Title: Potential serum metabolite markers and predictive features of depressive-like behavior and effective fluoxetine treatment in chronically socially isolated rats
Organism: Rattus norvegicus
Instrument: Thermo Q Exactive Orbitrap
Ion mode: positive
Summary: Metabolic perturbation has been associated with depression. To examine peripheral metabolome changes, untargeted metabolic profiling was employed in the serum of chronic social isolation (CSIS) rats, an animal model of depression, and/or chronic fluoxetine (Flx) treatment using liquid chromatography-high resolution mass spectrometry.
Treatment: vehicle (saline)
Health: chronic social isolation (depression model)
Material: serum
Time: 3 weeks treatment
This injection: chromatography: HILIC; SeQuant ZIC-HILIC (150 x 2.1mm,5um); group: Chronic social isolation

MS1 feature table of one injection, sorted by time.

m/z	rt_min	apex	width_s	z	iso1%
352.3198	16.55	3.8e4	39	-	-
198.0972	16.55	3.7e4	20	-	-
243.0933	16.55	3.6e4	13	-	-
139.0975	16.55	2.8e4	52	-	-
111.0438	16.55	2.4e4	26	-	-
90.0911	16.61	6.9e5	148	1	6
204.1336	16.61	4.0e5	10	-	-
72.0807	16.61	4.0e5	46	-	-
371.2113	16.61	3.4e5	20	-	-
104.0704	16.61	3.2e5	135	-	-
82.0480	16.61	2.7e5	414	-	-
83.0649	16.61	8.3e4	26	-	-
142.0859	16.61	7.0e4	99	-	-
83.0805	16.61	6.4e4	26	-	-
274.1862	16.61	5.4e4	20	-	-
170.0806	16.61	4.9e4	23	-	-
65.0192	16.61	3.3e4	125	-	-
112.0391	16.61	3.1e4	26	-	-
154.0494	16.61	2.9e4	92	-	-
132.1016	16.66	1.4e6	49	-	-
90.0548	16.66	1.3e6	26	-	-
126.1023	16.66	9.5e5	13	-	-
153.0655	16.66	7.1e5	13	-	-
171.0895	16.66	4.3e5	13	-	-
109.0758	16.66	3.4e5	13	-	-
124.0866	16.66	2.5e5	16	-	-
125.0706	16.66	2.3e5	23	-	-
219.0822	16.66	1.0e5	26	-	-
96.0678	16.66	1.0e5	13	-	-
146.1171	16.66	5.2e4	16	-	-
83.0482	16.66	3.0e4	62	-	-
114.0659	16.72	6.9e5	23	-	-
74.0599	16.72	5.2e5	16	-	-
130.1588	16.72	4.9e5	53	-	-
337.1705	16.72	4.0e5	23	1	14
214.0556	16.72	1.4e5	13	-	-
213.1203	16.72	1.2e5	13	-	-
192.0735	16.72	7.2e4	20	-	-
88.0504	16.72	3.7e4	33	-	-
354.9305	16.72	3.3e4	59	-	-
